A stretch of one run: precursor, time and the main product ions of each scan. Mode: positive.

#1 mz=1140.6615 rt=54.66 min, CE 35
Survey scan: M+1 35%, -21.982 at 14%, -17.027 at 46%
• 1011.5540   4
• 1054.5200   3
• 1081.5521   42
• 1082.5511   100
• 1112.6025   3
• 1121.6511   15
• 1122.6003   38

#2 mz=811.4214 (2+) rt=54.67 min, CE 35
• 666.3942   11
• 671.4005   2
• 680.3857   53
• 681.5303   3
• 722.7997   9
• 723.6200   4
• 727.9451   3
• 736.9724   100
• 788.3391   13
• 789.0408   5
• 793.7953   8
• 802.0460   4
• 994.4287   2
• 995.3807   3
• 1065.4924   4
• 1066.4602   6
• 1164.4286   5
• 1165.5227   15
• 1166.5220   3
• 1221.7090   3
• 1222.5759   8

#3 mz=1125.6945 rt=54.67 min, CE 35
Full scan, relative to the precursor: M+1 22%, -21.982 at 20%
• 864.5134   2
• 995.6313   7
• 996.6316   6
• 1038.7965   3
• 1039.6968   3
• 1065.9824   13
• 1066.6858   85
• 1067.6257   100
• 1096.5458   3
• 1097.7174   4
• 1106.6329   21
• 1107.6139   30

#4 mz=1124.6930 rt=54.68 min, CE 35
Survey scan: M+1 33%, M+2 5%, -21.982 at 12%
• 995.5386   6
• 1038.6534   5
• 1062.7091   2
• 1065.8290   18
• 1066.5826   100
• 1067.6268   3
• 1096.5201   4
• 1105.9594   4
• 1106.6536   25

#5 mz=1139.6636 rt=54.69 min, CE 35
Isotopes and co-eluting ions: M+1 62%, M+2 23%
• 1010.5304   4
• 1053.5405   4
• 1081.5084   100
• 1082.5671   3
• 1111.6136   2
• 1121.5873   38

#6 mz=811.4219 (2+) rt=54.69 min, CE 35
• 308.2190   3
• 666.1666   14
• 666.9688   4
• 680.2603   53
• 680.9617   16
• 723.0373   14
• 728.0831   7
• 736.7663   100
• 737.5286   37
• 788.4599   22
• 793.6774   13
• 794.4954   4
• 802.1960   4
• 995.3879   3
• 1065.4801   5
• 1066.4414   7
• 1067.3835   3
• 1164.4712   8
• 1165.4835   21
• 1166.5552   5
• 1221.4657   3
• 1222.5416   8

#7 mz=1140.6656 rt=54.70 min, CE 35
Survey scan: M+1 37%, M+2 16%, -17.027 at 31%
• 1010.4978   3
• 1011.5688   5
• 1054.6355   3
• 1081.7058   66
• 1082.6329   100
• 1083.6144   2
• 1112.6729   3
• 1121.7026   22
• 1122.6257   42

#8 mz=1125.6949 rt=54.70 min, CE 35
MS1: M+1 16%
• 864.4988   2
• 995.6497   8
• 996.7107   5
• 1038.6266   3
• 1039.6257   4
• 1063.6849   2
• 1066.5612   100
• 1067.6235   94
• 1096.6375   4
• 1097.6337   3
• 1106.5884   25
• 1107.6354   24

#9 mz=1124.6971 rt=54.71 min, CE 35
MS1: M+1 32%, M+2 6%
• 864.4905   2
• 995.6283   7
• 1038.6105   5
• 1065.7834   17
• 1066.5869   100
• 1067.6321   4
• 1096.2738   2
• 1106.5474   29

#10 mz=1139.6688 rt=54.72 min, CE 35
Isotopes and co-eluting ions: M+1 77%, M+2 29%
• 1010.4395   4
• 1053.5828   3
• 1081.5615   100
• 1082.5463   2
• 1111.6616   3
• 1121.5637   36

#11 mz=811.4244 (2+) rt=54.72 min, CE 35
• 666.1635   8
• 666.8799   4
• 680.2127   37
• 680.9621   16
• 722.7604   8
• 723.4763   4
• 728.1209   3
• 736.8990   100
• 737.9562   3
• 788.4669   21
• 793.3384   3
• 794.0775   7
• 802.0127   4
• 1065.3901   3
• 1066.4707   8
• 1067.4344   3
• 1164.5001   6
• 1165.5239   15
• 1166.5315   5
• 1221.3757   3
• 1222.5603   8
• 1223.6028   3

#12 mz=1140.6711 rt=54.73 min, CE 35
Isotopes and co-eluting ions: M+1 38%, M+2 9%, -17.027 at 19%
• 1010.5084   4
• 1011.5581   4
• 1053.4697   3
• 1054.5400   4
• 1081.6050   94
• 1082.5861   100
• 1111.5682   2
• 1112.6377   4
• 1121.5813   34
• 1122.5797   41

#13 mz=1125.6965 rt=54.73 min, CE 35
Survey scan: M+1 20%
• 995.6145   4
• 996.5798   6
• 1038.7382   2
• 1039.7708   4
• 1066.5747   69
• 1067.5830   100
• 1096.8715   2
• 1097.6641   4
• 1106.6284   14
• 1107.5970   28

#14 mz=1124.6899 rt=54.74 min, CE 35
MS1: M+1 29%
• 995.5906   7
• 1038.5935   4
• 1065.7490   19
• 1066.6223   100
• 1067.5944   3
• 1096.7131   4
• 1106.0186   7
• 1106.6763   21

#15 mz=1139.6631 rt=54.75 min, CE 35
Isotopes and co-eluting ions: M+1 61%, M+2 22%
• 1010.5742   4
• 1053.4951   3
• 1081.5321   100
• 1082.5095   3
• 1111.6509   3
• 1121.5682   37

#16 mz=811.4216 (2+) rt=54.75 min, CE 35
• 666.1379   13
• 666.9011   4
• 680.2136   56
• 681.0153   20
• 722.8115   12
• 723.4791   5
• 728.1556   4
• 736.7698   100
• 737.5049   37
• 788.5082   28
• 793.2740   9
• 793.9540   6
• 802.1712   7
• 995.5391   3
• 1065.3857   4
• 1066.4314   7
• 1164.5367   9
• 1165.5695   20
• 1166.5261   5
• 1221.6926   4
• 1222.5332   7
• 1223.6233   3

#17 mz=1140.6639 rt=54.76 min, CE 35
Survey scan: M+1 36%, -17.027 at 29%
• 1010.5276   3
• 1011.5660   4
• 1054.5947   3
• 1081.5646   79
• 1082.5566   100
• 1083.5247   2
• 1111.4272   3
• 1112.6377   3
• 1121.5524   29
• 1122.5286   41

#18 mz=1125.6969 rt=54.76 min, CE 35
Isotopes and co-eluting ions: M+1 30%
• 995.7418   5
• 996.7505   5
• 1039.5994   4
• 1066.6147   56
• 1067.6346   100
• 1097.6399   4
• 1106.6096   12
• 1107.6443   28

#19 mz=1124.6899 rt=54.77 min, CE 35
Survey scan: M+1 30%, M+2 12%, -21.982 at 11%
• 994.5520   3
• 995.5830   7
• 1038.6897   3
• 1065.5641   38
• 1066.5903   100
• 1067.6111   3
• 1096.6421   4
• 1105.5631   9
• 1106.6083   23

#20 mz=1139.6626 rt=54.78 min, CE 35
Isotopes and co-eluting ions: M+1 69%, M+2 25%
• 1010.5150   5
• 1053.4938   2
• 1081.5823   100
• 1082.6877   4
• 1111.5225   3
• 1121.6061   39

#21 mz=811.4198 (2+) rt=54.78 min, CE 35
• 666.2138   10
• 666.9461   5
• 680.2444   53
• 680.9968   16
• 723.0233   13
• 728.3553   4
• 736.7365   100
• 737.4050   34
• 788.5091   27
• 793.3679   4
• 793.9846   10
• 802.4902   3
• 995.4675   3
• 1065.3176   3
• 1066.3943   6
• 1067.5173   3
• 1164.4810   8
• 1165.4666   17
• 1166.4915   6
• 1221.6033   3
• 1222.5143   8
• 1223.5028   4

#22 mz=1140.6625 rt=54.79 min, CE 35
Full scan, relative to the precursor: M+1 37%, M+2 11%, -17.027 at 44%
• 1010.4724   3
• 1011.6498   5
• 1053.4985   2
• 1054.5977   3
• 1081.5732   66
• 1082.5828   100
• 1083.5745   2
• 1112.6514   3
• 1121.5933   26
• 1122.5974   44

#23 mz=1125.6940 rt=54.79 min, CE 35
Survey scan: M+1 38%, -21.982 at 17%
• 864.5055   2
• 995.6270   6
• 996.6904   6
• 1039.6202   4
• 1065.9609   9
• 1066.6453   65
• 1067.5823   100
• 1068.5103   2
• 1096.5669   3
• 1097.5635   3
• 1106.6326   17
• 1107.6368   28

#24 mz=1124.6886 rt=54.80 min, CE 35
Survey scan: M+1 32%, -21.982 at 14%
• 995.6018   8
• 1038.5466   2
• 1065.7593   31
• 1066.6572   100
• 1067.6177   3
• 1096.6632   3
• 1106.0283   10
• 1106.7275   23

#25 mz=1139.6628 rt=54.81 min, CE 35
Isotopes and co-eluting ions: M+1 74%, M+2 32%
• 1010.4611   4
• 1053.6621   3
• 1081.5461   100
• 1082.4993   3
• 1111.7159   2
• 1121.5740   37

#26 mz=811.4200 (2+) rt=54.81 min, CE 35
• 666.2568   9
• 667.0352   4
• 679.7697   11
• 680.4720   43
• 681.3117   3
• 722.9846   15
• 728.1637   4
• 736.9403   100
• 737.9713   4
• 788.4135   22
• 793.6548   7
• 802.0630   3
• 994.4009   2
• 995.5430   4
• 1065.3136   3
• 1066.4758   6
• 1164.8058   9
• 1165.5945   17
• 1166.5250   4
• 1221.6339   2
• 1222.5840   6

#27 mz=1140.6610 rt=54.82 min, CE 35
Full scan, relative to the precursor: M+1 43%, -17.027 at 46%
• 1010.4492   3
• 1011.4954   4
• 1054.6222   3
• 1081.6992   57
• 1082.6150   100
• 1112.5475   3
• 1121.7354   21
• 1122.5964   37

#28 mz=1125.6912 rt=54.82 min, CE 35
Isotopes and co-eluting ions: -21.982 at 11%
• 995.6060   4
• 996.5818   7
• 1039.5592   3
• 1066.0392   12
• 1066.6750   36
• 1067.6072   100
• 1068.6461   3
• 1097.7272   4
• 1106.6378   9
• 1107.6698   27

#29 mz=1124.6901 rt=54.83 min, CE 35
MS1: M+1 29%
• 995.6422   8
• 1038.6921   5
• 1062.7277   2
• 1065.7224   19
• 1066.6237   100
• 1067.5579   4
• 1096.6370   4
• 1105.8362   5
• 1106.6526   21

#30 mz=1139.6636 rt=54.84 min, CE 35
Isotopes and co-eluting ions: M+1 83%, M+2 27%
• 1010.5278   5
• 1053.5900   4
• 1081.5374   100
• 1082.5157   3
• 1111.5414   3
• 1121.5498   38

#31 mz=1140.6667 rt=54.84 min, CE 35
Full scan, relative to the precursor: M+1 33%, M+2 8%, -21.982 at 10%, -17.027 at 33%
• 1010.4453   3
• 1011.5764   4
• 1054.6351   3
• 1081.5718   70
• 1082.5551   100
• 1111.5637   2
• 1112.5836   3
• 1121.5659   25
• 1122.5398   42

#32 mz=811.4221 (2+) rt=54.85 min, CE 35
• 666.3657   12
• 671.5281   3
• 679.9707   15
• 680.5948   34
• 681.3932   3
• 723.0587   14
• 727.7158   3
• 728.4142   3
• 736.9288   100
• 737.8715   7
• 788.4771   19
• 793.6371   9
• 794.6276   4
• 802.0456   3
• 994.3916   2
• 995.4636   4
• 1065.4556   4
• 1066.5149   6
• 1164.6018   8
• 1165.5651   13
• 1166.5264   4
• 1222.4736   10

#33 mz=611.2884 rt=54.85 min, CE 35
• 195.0149   10
• 196.1077   8
• 236.1034   5
• 237.2199   4
• 365.2153   5
• 366.3002   9
• 367.2881   10
• 368.2189   5
• 369.3027   7
• 370.2029   4
• 397.2292   31
• 398.2567   55
• 399.2463   75
• 436.1533   6
• 437.1786   7
• 438.1232   13
• 448.2263   18
• 449.2233   59
• 450.2187   100
• 579.2798   36
• 593.3279   7
• 594.3810   4

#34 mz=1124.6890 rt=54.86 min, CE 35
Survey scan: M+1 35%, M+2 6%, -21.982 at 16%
• 995.6777   7
• 1038.6483   3
• 1065.7233   23
• 1066.6106   100
• 1067.7179   3
• 1096.6041   3
• 1105.8386   5
• 1106.6588   24

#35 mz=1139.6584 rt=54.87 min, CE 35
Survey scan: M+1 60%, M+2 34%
• 1010.5880   4
• 1053.5990   3
• 1081.5477   100
• 1082.4900   3
• 1111.5397   3
• 1121.5441   37

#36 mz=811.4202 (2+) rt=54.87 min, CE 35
• 666.2313   16
• 680.2588   48
• 681.0259   14
• 722.7408   15
• 723.4808   8
• 728.0196   6
• 736.7632   100
• 737.4581   36
• 788.3361   22
• 789.0743   8
• 793.6580   11
• 794.4194   4
• 802.3804   4
• 994.3445   3
• 995.5029   4
• 1065.5498   4
• 1066.4629   6
• 1164.4349   9
• 1165.4773   17
• 1166.4373   6
• 1221.6403   5
• 1222.5698   7

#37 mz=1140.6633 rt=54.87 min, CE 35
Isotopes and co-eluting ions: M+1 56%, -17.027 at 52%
• 1011.5774   4
• 1054.6621   2
• 1081.7408   22
• 1082.5930   100
• 1083.6740   2
• 1112.5991   3
• 1121.7605   7
• 1122.5894   38

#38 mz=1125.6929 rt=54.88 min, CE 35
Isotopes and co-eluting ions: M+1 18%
• 995.4158   4
• 996.6277   7
• 1039.6721   3
• 1065.8870   3
• 1066.5835   37
• 1067.6005   100
• 1097.5920   4
• 1106.5516   9
• 1107.5864   26

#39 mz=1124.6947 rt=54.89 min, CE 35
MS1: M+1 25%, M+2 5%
• 864.5044   2
• 995.5800   6
• 1038.6611   4
• 1066.5254   100
• 1067.5969   3
• 1096.5505   4
• 1106.5598   24

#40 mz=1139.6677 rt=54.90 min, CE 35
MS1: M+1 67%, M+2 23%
• 1010.4846   4
• 1053.4775   3
• 1081.5072   100
• 1082.5970   3
• 1111.5557   3
• 1121.5349   39

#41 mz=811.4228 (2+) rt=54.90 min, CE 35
• 666.4439   19
• 680.4318   55
• 681.4255   4
• 722.8002   13
• 723.4955   7
• 727.7487   4
• 728.4993   3
• 736.4310   20
• 737.0927   100
• 788.2525   12
• 789.0198   10
• 793.6917   10
• 995.3845   4
• 1065.4387   4
• 1066.5626   7
• 1067.5133   3
• 1164.5411   8
• 1165.5115   18
• 1166.5809   6
• 1221.5834   3
• 1222.5262   7
• 1223.4758   3

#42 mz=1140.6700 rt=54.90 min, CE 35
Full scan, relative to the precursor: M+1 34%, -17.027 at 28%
• 1010.4075   3
• 1011.5381   3
• 1053.5623   2
• 1054.6467   3
• 1081.5396   67
• 1082.5533   100
• 1083.6062   2
• 1111.6398   3
• 1112.7355   3
• 1121.5427   23
• 1122.5664   42

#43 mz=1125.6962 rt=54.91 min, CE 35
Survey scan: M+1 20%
• 995.6820   3
• 996.6719   6
• 1039.6648   3
• 1066.5356   24
• 1067.5830   100
• 1068.5892   2
• 1097.6299   4
• 1106.7400   5
• 1107.6313   27

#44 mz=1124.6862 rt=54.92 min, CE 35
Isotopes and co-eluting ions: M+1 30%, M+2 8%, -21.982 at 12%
• 994.5657   4
• 995.6733   6
• 1038.6328   4
• 1065.5690   40
• 1066.6008   100
• 1067.5619   3
• 1096.6292   4
• 1105.5803   10
• 1106.5891   25

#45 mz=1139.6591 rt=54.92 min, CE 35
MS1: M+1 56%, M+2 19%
• 1010.4962   4
• 1053.4872   2
• 1081.5656   100
• 1082.5833   4
• 1111.5371   3
• 1121.6040   39

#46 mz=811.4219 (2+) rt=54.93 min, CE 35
• 308.2832   3
• 666.4558   14
• 680.4151   60
• 681.4544   3
• 722.8301   11
• 728.1548   5
• 729.1196   3
• 736.4391   18
• 737.0441   100
• 738.0225   5
• 788.4897   23
• 789.6171   3
• 793.6901   10
• 995.3810   4
• 1065.4760   4
• 1066.5105   6
• 1164.4851   6
• 1165.5474   19
• 1166.4899   6
• 1221.6868   5
• 1222.5469   7
• 1223.4585   3

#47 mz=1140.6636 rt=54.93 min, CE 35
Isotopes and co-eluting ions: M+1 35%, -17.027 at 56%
• 1011.6697   4
• 1054.5615   3
• 1081.5208   31
• 1082.5752   100
• 1083.5032   4
• 1112.5813   3
• 1121.7786   13
• 1122.6277   37

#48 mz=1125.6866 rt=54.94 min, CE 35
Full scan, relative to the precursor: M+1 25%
• 864.4910   3
• 995.5873   7
• 996.6477   6
• 1038.7316   3
• 1039.6299   3
• 1065.9053   14
• 1066.7664   100
• 1067.6569   76
• 1096.5533   3
• 1097.6792   3
• 1106.6687   22
• 1107.6440   24

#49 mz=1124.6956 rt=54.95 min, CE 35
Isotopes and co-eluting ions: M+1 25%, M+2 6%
• 995.7039   6
• 1038.5813   5
• 1065.8962   13
• 1066.5853   100
• 1067.5824   3
• 1096.7173   4
• 1106.6088   30

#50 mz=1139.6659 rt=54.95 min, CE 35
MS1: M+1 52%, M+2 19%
• 1010.4805   5
• 1053.6306   3
• 1081.5037   100
• 1082.5369   3
• 1111.5911   3
• 1121.5565   36

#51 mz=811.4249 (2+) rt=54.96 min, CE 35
• 666.3945   9
• 667.0031   4
• 680.2906   44
• 681.0779   11
• 723.0261   12
• 727.6989   4
• 728.5015   4
• 736.4814   19
• 737.1613   100
• 788.5257   22
• 793.3568   4
• 793.9741   7
• 802.0616   4
• 995.3043   3
• 1065.5137   5
• 1066.4535   6
• 1067.4825   3
• 1164.6431   9
• 1165.5746   12
• 1166.4913   6
• 1222.5632   8
• 1223.4895   3

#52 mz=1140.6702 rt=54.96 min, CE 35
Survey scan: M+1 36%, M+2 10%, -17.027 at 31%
• 1010.5934   3
• 1011.5558   5
• 1053.5784   2
• 1054.6873   3
• 1081.6172   82
• 1082.6079   100
• 1111.5337   3
• 1112.5808   3
• 1121.6621   29
• 1122.5927   44

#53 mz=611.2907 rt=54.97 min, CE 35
• 195.2475   15
• 196.0611   7
• 236.1420   6
• 237.1153   5
• 366.3727   7
• 367.2330   9
• 368.2242   5
• 369.2558   8
• 370.2597   8
• 397.1630   33
• 398.1829   60
• 399.2015   77
• 436.0911   5
• 437.1509   8
• 438.2277   16
• 448.2516   15
• 449.2640   71
• 450.3018   100
• 578.5222   7
• 579.3720   37
• 593.3664   10
• 594.3395   5

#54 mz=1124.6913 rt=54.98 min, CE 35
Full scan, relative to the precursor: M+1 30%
• 994.5764   3
• 995.5950   7
• 1038.6112   4
• 1065.7460   42
• 1066.6460   100
• 1067.6104   4
• 1096.6580   4
• 1105.6703   6
• 1106.6370   27

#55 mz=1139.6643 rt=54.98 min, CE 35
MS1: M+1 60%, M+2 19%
• 1010.5000   4
• 1053.6067   3
• 1081.5525   100
• 1082.6514   3
• 1111.8275   2
• 1121.5422   41

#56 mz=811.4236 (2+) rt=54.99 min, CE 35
• 308.2061   3
• 666.2361   11
• 666.9855   3
• 680.2384   40
• 680.9388   12
• 722.9755   14
• 727.8533   3
• 728.4877   3
• 736.9250   100
• 737.8906   4
• 788.5463   18
• 789.3640   3
• 793.6118   8
• 802.6069   2
• 995.4130   3
• 1065.4105   3
• 1066.4563   8
• 1164.4856   6
• 1165.4670   15
• 1166.4606   5
• 1221.4473   2
• 1222.5613   8

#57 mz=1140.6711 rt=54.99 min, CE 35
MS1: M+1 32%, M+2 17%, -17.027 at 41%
• 1010.5715   2
• 1011.6014   4
• 1054.5665   3
• 1081.5798   50
• 1082.5844   100
• 1083.6255   3
• 1111.5557   2
• 1112.6006   4
• 1121.6387   17
• 1122.6115   40

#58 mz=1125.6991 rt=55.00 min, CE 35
• 995.5957   4
• 996.5826   7
• 1038.5312   2
• 1039.5515   4
• 1066.5784   55
• 1067.6063   100
• 1068.6699   3
• 1096.6716   2
• 1097.7161   4
• 1106.6261   12
• 1107.6520   24

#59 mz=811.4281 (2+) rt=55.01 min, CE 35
• 308.2650   3
• 666.1668   12
• 667.0638   5
• 680.2242   51
• 680.9976   14
• 722.8433   12
• 723.5742   4
• 728.0738   3
• 736.7878   100
• 737.4534   33
• 788.3574   15
• 789.0756   9
• 793.6528   8
• 794.5087   3
• 995.4363   4
• 1065.3953   6
• 1066.4265   8
• 1164.4769   7
• 1165.4924   18
• 1166.5287   6
• 1221.4814   3
• 1222.5164   10

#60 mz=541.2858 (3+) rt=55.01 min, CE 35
• 491.3887   13
• 497.8719   3
• 509.7202   9
• 525.6035   7
• 582.6306   2
• 679.7862   3
• 680.4432   2
• 736.5197   100
• 737.4416   3

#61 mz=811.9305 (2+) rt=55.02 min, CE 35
• 666.2502   4
• 666.9445   15
• 680.1098   27
• 680.9284   50
• 722.8162   7
• 723.6144   15
• 728.4907   7
• 736.6632   33
• 737.3626   100
• 738.0209   21
• 789.0071   30
• 794.0742   14
• 802.7753   4
• 995.4500   3
• 1066.4822   7
• 1067.4379   8
• 1164.4745   6
• 1165.5508   15
• 1166.5359   17
• 1167.5704   4
• 1222.5858   4
• 1223.4536   9

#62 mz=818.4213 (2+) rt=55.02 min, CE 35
• 472.2498   11
• 666.0148   21
• 679.7540   33
• 680.3820   19
• 687.9103   9
• 722.6401   12
• 728.0943   8
• 736.5280   65
• 744.2947   15
• 777.7699   39
• 778.4524   15
• 786.5775   100
• 801.0627   20
• 808.3884   6
• 994.3779   12
• 1065.4196   19
• 1066.4572   7
• 1164.5437   40
• 1165.5978   16
• 1221.4843   16
• 1222.5602   7
• 1358.5759   7

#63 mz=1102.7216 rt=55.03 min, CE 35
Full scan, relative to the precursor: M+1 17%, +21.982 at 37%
• 339.1796   6
• 485.3033   14
• 486.3554   19
• 487.3763   7
• 504.2280   3
• 514.4824   4
• 607.1289   6
• 608.2882   10
• 632.2598   4
• 647.4128   19
• 648.3170   23
• 665.2275   68
• 666.1891   100
• 746.3590   5
• 835.4576   4
• 892.3656   11
• 893.3262   9
• 971.4098   7
• 989.5925   7
• 1043.9041   5
• 1044.5413   22
• 1084.4929   47

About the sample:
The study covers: Solanum lycopersicum, Solanum peruvianum, Solanum pennellii, Solanum galapagense
Instrument: LTQ-FT (Thermo Fisher Scientific)
This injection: organism: Solanum galapagense; cultivar: LA1408; tissue: fruit
Data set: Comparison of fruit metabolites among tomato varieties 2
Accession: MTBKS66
